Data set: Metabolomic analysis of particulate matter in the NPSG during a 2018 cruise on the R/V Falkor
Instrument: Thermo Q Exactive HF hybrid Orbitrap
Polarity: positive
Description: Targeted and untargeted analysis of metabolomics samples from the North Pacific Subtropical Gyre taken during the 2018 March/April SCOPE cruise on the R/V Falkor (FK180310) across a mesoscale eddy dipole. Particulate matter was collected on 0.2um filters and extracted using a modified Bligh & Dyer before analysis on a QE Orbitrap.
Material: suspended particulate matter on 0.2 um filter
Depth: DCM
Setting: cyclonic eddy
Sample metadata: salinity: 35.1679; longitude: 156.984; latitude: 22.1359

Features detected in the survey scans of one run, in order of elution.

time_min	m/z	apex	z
3.63	244.118	5.7e4	-
3.65	228.131	6.3e4	-
3.65	127.112	5.9e4	-
3.65	359.168	5.3e4	-
3.65	140.071	5.1e4	-
3.65	323.147	5.0e4	-
3.69	115.087	1.2e5	-
3.69	197.154	1.1e5	-
3.69	230.175	6.8e4	-
3.69	392.264	6.3e4	-
3.69	363.221	5.9e4	-
3.69	112.087	5.5e4	-
3.71	220.118	6.4e4	-
3.71	128.107	5.5e4	-
3.72	385.221	8.3e4	-
3.72	122.105	8.3e4	-
3.72	394.207	5.9e4	-
3.74	366.249	6.3e4	-
3.74	212.136	5.5e4	-
3.75	292.908	6.0e4	-
3.75	406.207	4.8e4	-
3.77	432.259	7.1e4	-
3.77	218.102	5.9e4	-
3.77	161.133	5.8e4	-
3.78	315.142	8.1e4	-
3.78	241.004	7.5e4	-
3.78	94.547	7.2e4	-
3.78	427.231	6.3e4	-
3.78	147.080	5.9e4	-
3.78	265.143	5.6e4	-
3.78	172.133	5.6e4	-
3.78	119.069	5.2e4	-
3.80	126.066	1.9e5	-
3.80	525.085	9.1e4	-
3.80	322.222	6.7e4	-
3.80	283.283	6.6e4	-
3.80	345.190	6.6e4	-
3.80	315.301	5.9e4	-
3.80	251.985	5.8e4	-
3.80	313.143	5.7e4	-
3.80	164.107	5.2e4	-
3.80	237.160	4.8e4	-
3.81	449.089	1.5e5	-
3.81	141.113	1.4e5	-
3.81	433.094	1.1e5	-
3.81	121.030	1.0e5	-
3.81	280.263	9.3e4	-
3.81	179.082	7.5e4	-
3.81	97.040	6.5e4	-
3.81	232.118	5.6e4	-
3.81	353.157	5.5e4	-
3.83	96.045	8.0e4	-
3.83	371.206	5.9e4	-
3.84	339.179	6.7e4	-
3.84	452.249	5.3e4	-
3.84	149.082	5.1e4	-
3.86	120.033	1.6e5	-
3.86	243.207	5.2e4	-
3.87	163.112	1.3e5	-
3.87	144.928	5.6e4	-
3.89	249.154	7.6e4	-
3.89	126.091	6.8e4	-
3.89	278.211	6.6e4	-
3.89	141.054	6.3e4	-
3.89	274.910	5.4e4	-
3.89	466.265	5.2e4	-
3.90	117.103	6.8e4	-
3.90	71.050	5.7e4	-
3.90	317.159	5.7e4	-
3.93	147.092	6.3e4	-
3.95	113.096	8.0e4	-
3.95	205.122	6.8e4	-
3.95	343.211	6.6e4	-
3.95	161.132	5.3e4	-
3.95	165.102	4.9e4	-
3.96	173.117	5.5e4	-
3.98	366.249	4.9e4	-
3.99	476.285	6.5e4	-
3.99	73.077	5.5e4	-
4.01	195.081	6.6e4	-
4.01	157.170	6.1e4	-
4.01	87.056	5.9e4	-
4.01	140.070	5.4e4	-
4.02	103.087	9.5e4	-
4.02	97.040	5.7e4	-
4.05	369.227	5.1e4	-
4.07	139.086	6.9e4	-
4.07	105.045	6.4e4	-
4.07	227.091	5.4e4	-
4.09	454.265	5.0e4	-
4.10	134.090	1.5e5	-
4.10	127.112	5.3e4	-
4.12	133.084	9.8e4	-
4.12	182.109	7.7e4	-
4.12	142.123	5.5e4	-
4.13	388.232	6.8e4	-
4.13	381.189	5.8e4	-
4.13	115.123	5.6e4	-
4.13	232.118	5.1e4	-
4.15	135.097	9.8e4	-
